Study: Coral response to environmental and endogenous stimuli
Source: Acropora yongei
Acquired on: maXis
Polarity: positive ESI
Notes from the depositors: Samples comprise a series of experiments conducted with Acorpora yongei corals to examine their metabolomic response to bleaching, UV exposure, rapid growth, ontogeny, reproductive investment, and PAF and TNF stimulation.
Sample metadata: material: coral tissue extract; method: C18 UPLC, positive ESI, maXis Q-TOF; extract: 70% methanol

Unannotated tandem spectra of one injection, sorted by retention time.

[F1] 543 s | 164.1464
150.1185	12
149.1242	10
147.0898	14
147.0608	13
136.1060	16
135.1304	10
135.1055	100
134.0975	43
122.0918	15
121.0911	13
121.0123	5
120.0856	40
111.8532	9
110.0692	17
108.0801	12
106.0682	16
95.0755	20

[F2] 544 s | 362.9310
361.2783	10
361.2416	30
361.1869	12
360.8547	9
360.3596	13
331.2591	11
296.2231	12
232.0598	17
230.2183	15
226.9545	25
207.9015	13
182.9532	18
179.1481	21
158.9657	100
140.9641	17
121.1043	21
109.0652	14
104.9703	16

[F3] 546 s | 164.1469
164.1438	20
149.1207	9
148.9468	6
148.1124	21
147.0994	9
136.1127	30
135.1056	100
135.0655	11
134.0973	62
133.0909	11
132.0573	9
122.0983	7
121.0901	16
120.0815	31
107.1058	3
107.0728	8
106.0743	14
97.9435	14

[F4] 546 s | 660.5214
598.4551	12
520.5027	12
519.4951	25
518.4937	100
503.4814	6
502.4915	11
501.4869	22
500.4829	54
330.8785	6
283.2461	6
280.2635	9
263.2570	7
262.2541	53
252.9566	6
245.2341	7
195.1723	6
165.1627	6
133.1015	7

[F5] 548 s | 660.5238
657.4548	12
641.5095	11
598.4606	16
520.4951	14
519.4946	37
518.4946	100
502.4778	13
501.4907	16
500.4856	85
280.2657	17
263.2555	10
262.2537	88
255.9375	10
226.9499	19
207.1044	11
175.1519	10
154.0281	10
128.9631	11

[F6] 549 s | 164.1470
153.0838	15
150.1321	9
149.1219	23
148.1156	31
147.1047	11
147.0850	12
146.0947	14
136.1097	14
135.1068	100
134.0981	43
123.0922	12
120.0809	35
119.0739	13
118.0662	7
117.0629	12
108.0802	12
106.0683	6
94.0653	13

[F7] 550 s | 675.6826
616.5053	13
370.2065	12
339.3452	47
338.3404	100
336.9278	11
335.2477	14
331.1898	13
325.1260	13
321.3194	38
303.3083	32
226.9577	16
200.9546	28
184.1798	11
142.1234	12
135.1164	12
129.1280	11
123.1185	23
109.1087	11

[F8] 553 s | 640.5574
640.5518	100
638.5401	9
638.4987	8
625.3129	6
305.2615	6
298.2113	9
297.2097	23
249.1570	8
227.1845	6
226.9587	6
198.9747	6
195.1761	10
178.1691	8
171.0664	7
158.9635	7
144.1066	10
125.1007	7
111.1177	6

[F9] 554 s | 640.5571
640.5516	100
638.5251	7
500.4895	8
436.8733	6
390.8618	6
376.2813	5
357.1440	6
301.2091	6
298.2021	6
298.1543	6
297.2060	27
285.2852	8
249.1400	6
200.9590	6
195.1779	8
193.1673	6
135.0031	5
111.1198	5

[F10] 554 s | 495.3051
495.2978	100
493.2762	11
408.7878	11
407.7986	11
363.7939	12
361.3233	14
357.1468	14
339.2277	10
318.7931	14
294.9431	16
288.9178	14
281.0998	10
261.7937	10
259.9294	12
216.9388	10
158.9594	13
140.9545	11
90.9779	10

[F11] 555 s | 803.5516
788.5762	17
743.4598	15
665.3738	19
621.4642	18
581.6999	20
578.4549	16
471.1773	19
462.8683	15
443.3127	19
414.2645	36
413.2632	100
395.9222	18
394.9091	15
381.3206	17
266.1750	21
226.9521	22
200.9586	16
184.0736	39

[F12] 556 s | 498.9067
496.5971	11
496.3038	20
456.3620	13
431.2346	12
410.7983	12
345.8836	14
330.8316	13
300.8857	12
294.9398	13
283.1189	14
228.9547	12
226.9508	25
160.9898	10
158.9646	100
137.0130	19
127.0739	11
125.0028	13
90.9777	17

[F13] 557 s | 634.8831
633.1704	10
631.4189	17
502.4415	10
429.1912	11
353.9169	11
351.2674	11
319.2038	9
305.2197	9
300.8787	14
294.9295	10
283.2059	11
253.9800	9
226.9553	100
217.1529	11
174.9509	12
159.1141	12
158.9622	12
135.0031	12

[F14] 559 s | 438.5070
438.5062	100
436.0997	9
435.3229	8
412.3564	10
310.1310	16
301.2135	10
298.0717	11
247.1659	15
242.2893	14
240.9233	12
238.8766	10
233.1532	11
227.0973	12
223.0963	14
214.2678	12
173.0161	14
168.9256	11
132.9988	13

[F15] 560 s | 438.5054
438.5023	100
432.9629	5
419.2383	4
418.3668	3
371.1639	4
323.8636	5
270.3157	8
242.9195	5
222.9028	5
214.2501	5
186.2271	9
167.0321	5
126.1443	7
115.9627	4

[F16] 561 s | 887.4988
842.5024	14
841.4926	31
821.5186	17
821.5034	29
820.5091	47
819.4974	100
759.2661	18
748.5192	42
710.7250	17
640.8641	15
623.7845	17
583.2697	14
543.2839	14
534.8236	14
438.1962	14
379.2861	16
200.9541	18
129.9886	15

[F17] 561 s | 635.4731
633.4224	17
498.8202	16
364.9177	19
362.9271	29
359.2601	24
334.2531	15
333.2396	27
295.2229	17
261.1753	14
251.1898	14
226.9533	100
201.1685	17
199.1500	15
163.1556	18
161.1417	18
139.1172	15
109.1002	17
99.0790	15

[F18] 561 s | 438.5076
438.5027	100
395.3157	4
332.0880	4
331.1929	5
295.1100	8
270.3156	5
262.8633	8
259.8904	5
257.8891	5
214.2500	12
212.9935	5
195.0746	4
186.2243	6
181.0920	9
158.9631	5
155.1845	6
135.0074	7
107.9702	5

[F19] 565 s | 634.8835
632.4874	20
601.5317	20
526.8307	21
481.2357	13
450.8499	19
430.9101	15
421.2262	19
362.9261	35
344.9480	22
336.1669	18
329.2156	13
294.9387	17
283.1056	18
252.8776	14
226.9523	100
211.0959	20
158.9636	13
136.1200	13

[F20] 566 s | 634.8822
611.0874	16
603.3880	11
556.8726	13
492.8171	12
456.8513	13
432.9061	12
430.9001	11
403.2943	13
369.2617	18
362.9369	13
295.2032	11
294.9382	13
294.8716	24
270.9728	11
226.9523	100
158.9632	22
151.0724	11
106.9494	12

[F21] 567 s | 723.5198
723.5164	100
720.5755	17
720.4880	16
705.6950	19
597.4284	15
588.3909	15
584.8240	22
559.1144	14
557.8775	15
554.9857	22
459.3000	21
398.2302	18
380.9462	20
315.0042	17
280.8930	16
243.9379	17
176.0740	15
135.0008	14

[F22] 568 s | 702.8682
684.5245	14
598.7477	16
553.7443	16
530.8238	14
526.2896	15
498.8437	13
480.8122	15
459.0700	16
430.9064	15
429.2828	14
362.9251	20
294.9449	19
293.9257	14
270.9760	19
227.9565	20
226.9529	100
210.1225	19
158.9654	46

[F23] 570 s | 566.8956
564.6512	12
502.2363	7
457.7361	9
427.1117	8
396.1797	13
366.8141	11
327.3313	10
305.9155	8
273.1490	14
240.9173	14
226.9536	100
226.8755	12
216.9125	8
200.9615	9
173.0817	12
158.9665	30
156.9326	12
104.1138	9

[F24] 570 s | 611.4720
609.3275	17
609.0225	16
542.7935	19
395.2929	16
355.3073	19
352.2603	19
336.9254	22
319.1397	16
316.2453	20
271.9826	16
270.9724	24
226.9513	40
200.9512	100
185.1291	16
181.0094	19
179.1053	20
158.9635	18
147.1163	18

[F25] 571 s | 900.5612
900.5511	100
866.6234	23
842.4926	26
841.4894	48
841.4792	29
808.9253	16
764.5513	21
682.8277	16
659.3044	17
544.9654	18
514.8921	22
473.9028	24
469.3216	16
465.2132	18
422.9329	16
228.9516	19
226.9522	26
216.9329	17

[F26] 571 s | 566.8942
565.3528	11
564.6573	9
481.4711	10
480.8206	10
448.1260	17
390.8658	11
362.9404	9
313.2688	14
309.3186	9
252.8774	11
251.0925	10
227.9667	16
226.9531	100
226.8785	9
206.0888	10
158.9653	72
144.9901	12
143.0866	9

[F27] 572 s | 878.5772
878.5726	21
692.8229	12
672.8744	10
474.9041	10
472.8992	31
406.3250	11
401.9442	12
362.9246	10
336.9407	14
335.1967	11
335.1421	10
301.0997	10
226.9513	13
200.9466	11
185.0816	17
184.0759	100
158.9635	19
129.9911	14

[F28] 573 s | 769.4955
769.4967	27
593.6694	12
589.5839	11
569.0972	11
498.9103	13
476.8752	12
431.9373	11
430.9151	28
413.2650	12
362.9240	27
361.2817	12
326.8904	13
226.9523	42
186.0699	10
185.0857	12
184.0738	100
158.9673	10
135.0054	14

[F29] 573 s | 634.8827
598.8253	11
499.3414	16
363.0617	13
362.9236	29
355.1609	15
322.8801	12
313.2794	19
300.8615	12
294.9418	17
278.2211	15
277.1432	20
228.9588	20
226.9888	16
226.9522	100
207.1015	15
200.9538	16
158.9646	46
90.9777	21

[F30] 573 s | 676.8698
669.7548	11
617.4843	17
548.8284	11
544.1202	11
515.7505	11
481.3620	12
421.9042	13
415.1985	17
404.9102	13
378.1522	12
336.9265	18
287.1075	15
285.1282	13
270.9796	15
239.9698	10
200.9523	100
197.0898	11
95.0852	11

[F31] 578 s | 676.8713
674.4701	14
629.8792	11
509.0066	11
478.8848	15
468.9852	11
404.9019	14
378.9109	15
338.9270	11
336.9298	15
334.1444	13
303.2201	11
270.9792	12
266.9742	10
226.9591	15
205.1955	18
205.0815	11
200.9533	100
195.1027	10

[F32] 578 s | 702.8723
699.5927	11
699.5070	12
699.3754	13
656.4966	11
631.4285	14
494.9615	13
431.9743	15
430.9080	37
416.8828	11
411.2014	13
362.9296	34
331.1825	13
280.8929	14
228.9575	12
227.9588	13
226.9524	100
184.0799	12
158.9650	30

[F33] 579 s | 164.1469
164.1461	15
150.0953	7
149.1192	20
148.1142	16
147.0776	6
146.0993	6
139.0142	4
136.1066	13
135.1058	100
134.0970	93
133.0883	8
121.0921	8
120.0832	15
118.0667	22
117.0605	8
108.0821	8
106.0681	8
103.0281	9

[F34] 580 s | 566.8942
565.3147	8
564.6099	8
564.4019	8
524.3004	8
491.2361	7
453.8270	9
357.8399	8
329.8691	7
328.3384	9
295.9419	9
294.9499	7
283.2895	8
282.2803	7
228.1061	9
227.9569	8
226.9531	100
159.9712	12
158.9666	44

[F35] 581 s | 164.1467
164.1442	20
162.1307	10
149.1201	31
148.1158	23
148.0901	9
135.1061	100
134.0983	83
120.0822	33
120.0509	8
119.0760	10
117.0714	9
116.0658	9
107.0914	8
106.0682	8
105.0602	10
100.9601	9
94.0633	9
91.0593	10

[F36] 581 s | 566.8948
564.4260	12
497.3424	12
419.2841	13
411.7428	11
395.2139	12
383.8470	12
362.2433	11
313.2795	12
291.9092	11
291.1888	13
283.2495	14
227.9547	18
226.9528	100
209.0795	11
174.9509	11
160.9797	10
158.9660	48
123.0414	11

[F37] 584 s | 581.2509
579.2972	41
544.2963	53
443.2981	41
352.8989	40
327.2321	39
308.9020	65
286.8511	41
269.1344	39
261.8966	42
243.9451	40
239.9586	76
226.9539	100
174.9545	38
158.9608	36
135.0077	40
129.9887	46
123.0412	38
106.9513	50

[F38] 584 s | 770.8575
767.5646	17
667.9580	19
638.7758	20
488.9582	17
433.9039	27
430.9154	25
390.8891	17
364.9105	20
363.9352	17
362.9248	42
294.9482	20
227.9738	19
226.9514	100
184.0737	27
158.9670	17
150.1338	22
135.0053	24
104.1076	35

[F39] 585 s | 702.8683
692.7952	10
634.4215	11
488.4120	10
431.9033	10
431.8330	12
430.9143	13
362.9264	34
362.8372	10
348.9913	10
341.1687	12
313.9554	11
295.0621	11
294.9386	25
270.9785	10
265.9634	10
226.9510	100
216.9296	16
158.9658	14

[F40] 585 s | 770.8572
768.8156	17
713.4882	28
637.3472	18
587.5740	22
474.8684	18
430.9071	25
366.9048	21
363.9202	21
362.9246	63
289.3030	21
273.0628	19
270.9818	19
242.9359	20
226.9919	19
226.9532	100
184.0755	49
158.9627	19
128.9605	18

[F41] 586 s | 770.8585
752.4825	18
639.5961	17
550.8253	15
545.2625	15
523.2983	23
498.9122	16
430.9177	34
409.2142	16
385.9199	18
365.9073	15
362.9277	39
294.9416	20
270.9802	21
228.9570	15
226.9521	100
223.1022	16
158.9668	31
90.9776	18

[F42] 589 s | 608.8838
607.3826	8
499.2654	8
449.2681	8
425.3199	8
336.9252	9
318.2016	10
310.9200	9
270.9796	19
268.9448	8
226.9511	18
221.0854	8
202.9932	9
201.9602	12
200.9535	100
161.0654	8
158.9594	8
135.0059	13
123.9435	8

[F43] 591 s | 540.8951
538.3411	13
497.2836	13
441.2134	13
437.3260	13
430.9114	13
405.9152	13
336.9286	67
317.9208	13
270.9778	38
268.9419	14
265.9603	21
255.1257	13
226.9512	24
200.9537	100
197.9789	14
147.9959	16
135.0041	37
129.9854	17

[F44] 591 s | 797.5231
753.0986	54
727.4339	52
645.7301	62
519.2955	100
498.4070	50
482.8468	54
481.2345	69
456.9351	54
396.8724	59
390.9556	54
388.8481	75
270.9781	62
200.9780	52
158.9657	52
153.0524	51
136.1174	47
132.1073	52
104.1064	50

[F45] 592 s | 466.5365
466.5331	100
464.8139	10
463.2878	11
334.1262	14
332.1720	14
329.2477	12
312.0898	14
265.9639	11
241.1983	12
240.8801	10
232.9223	11
217.9247	15
192.9211	14
174.9560	16
135.0030	41
129.9865	17
123.0457	15
119.0846	14

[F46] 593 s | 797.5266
797.5223	100
785.2352	20
692.7959	16
658.7571	15
604.5460	16
597.8267	15
495.2904	14
488.9272	15
486.8348	14
485.2991	15
396.8648	15
395.9138	15
353.2709	17
352.8913	17
341.0074	16
339.3116	16
226.9489	56
200.9490	23

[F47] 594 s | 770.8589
619.7853	16
593.2857	18
518.8641	15
443.9225	16
441.2974	16
430.9161	24
363.9340	14
362.9267	40
362.8490	14
336.9313	15
305.1533	14
294.9431	25
244.9774	15
227.9497	16
226.9518	100
200.9459	17
184.0759	21
158.9673	33

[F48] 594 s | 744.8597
742.6443	18
641.1519	16
472.9159	35
409.1335	20
404.9144	32
402.9219	19
401.9597	16
337.9290	16
336.9299	100
336.1991	21
270.9803	24
268.9384	20
265.9626	16
243.9402	18
200.9546	55
197.9734	15
184.0733	30
158.9653	23

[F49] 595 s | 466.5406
466.5363	100
464.2688	5
342.8436	4
323.1479	5
287.8866	5
273.1781	5
265.9637	6
262.8603	5
260.1312	6
248.9272	5
242.9072	5
242.2851	11
240.9138	5
206.9866	4
174.9492	6
164.9298	8
160.9718	5
153.0106	6

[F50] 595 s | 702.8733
575.3710	12
542.7926	12
513.2535	12
469.3210	16
430.3045	15
423.2577	16
418.8759	14
401.9516	17
382.9890	11
362.9305	49
336.2027	13
294.9331	22
284.9396	12
270.9886	13
228.9663	11
226.9521	100
224.0930	12
158.9668	15

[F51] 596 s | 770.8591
710.8008	14
600.7507	13
573.2734	15
514.9058	18
430.8337	15
364.9299	14
363.9383	18
362.9279	88
310.9308	12
294.9414	19
286.0262	13
270.9825	19
264.9362	15
227.9590	12
226.9519	100
184.0759	38
158.9647	26
136.0108	14

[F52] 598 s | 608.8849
577.3737	12
504.3346	11
467.8095	13
437.2020	16
431.8422	12
404.9123	12
389.0933	12
336.9221	26
271.1105	12
270.9807	28
268.9649	14
255.2311	12
226.9480	25
200.9530	100
158.9717	13
156.9899	11
142.9604	13
135.0038	26

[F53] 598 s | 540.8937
539.3492	14
476.2148	12
383.7962	12
336.9308	16
295.1380	10
268.9975	11
268.9493	11
265.9608	13
226.9535	13
223.1648	13
221.0471	16
201.9642	14
200.9538	100
199.1262	10
198.9838	10
197.9737	13
135.0266	13
135.0019	16

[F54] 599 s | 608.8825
606.2599	8
446.9005	7
405.8314	8
367.2332	7
350.9874	8
337.8579	8
310.9305	9
270.9803	16
268.9367	8
265.9573	7
253.8814	7
241.9715	8
226.9490	28
225.0535	8
200.9539	100
193.0870	8
158.9659	9
135.0083	12

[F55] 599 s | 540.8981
538.5449	13
537.6152	13
420.1439	10
360.3401	10
337.2108	12
312.8671	11
300.8819	13
270.9778	30
268.9287	11
237.1111	16
226.9571	17
221.9770	13
200.9549	100
197.1120	12
158.9693	21
135.0044	70
129.9905	20
120.0072	14

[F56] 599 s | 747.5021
747.4983	100
709.3839	16
598.7908	18
540.8979	24
504.3387	18
474.9255	20
472.9018	29
466.5273	15
430.9219	15
404.9106	28
390.3581	16
386.8743	17
339.0332	19
336.9316	28
270.9752	35
242.9322	19
226.9523	32
216.9181	15

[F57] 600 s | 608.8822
606.9164	9
406.9545	11
385.2357	9
378.9222	8
348.8838	10
270.9776	15
268.9529	11
251.0764	9
230.9340	9
226.9518	14
225.0742	9
221.9769	8
213.0139	11
203.0004	12
200.9520	100
197.0756	9
135.0043	25
129.9932	17

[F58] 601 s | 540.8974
539.3762	16
525.4307	12
475.0553	12
471.3279	12
444.3125	11
415.8713	13
278.1178	14
268.9384	13
221.9710	10
216.9356	11
216.0659	10
200.9830	14
200.9546	100
158.9637	33
135.0057	26
132.9910	18
129.9864	13
90.9794	12

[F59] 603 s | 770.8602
768.5894	14
767.5753	16
569.8279	12
566.8295	13
431.9161	12
430.9155	38
413.2628	28
377.1307	13
362.9291	33
295.9485	12
265.9680	13
226.9524	96
216.9268	12
200.9640	15
185.0777	26
184.0740	100
158.9633	14
135.0076	13

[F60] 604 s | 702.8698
642.8968	7
601.5063	7
592.8400	7
564.3567	11
482.8516	7
480.7984	8
430.9128	9
417.3704	7
383.7218	9
362.9271	33
337.9384	7
325.8978	7
294.9344	17
227.0432	7
226.9533	100
186.0806	8
170.0889	7
158.9686	8
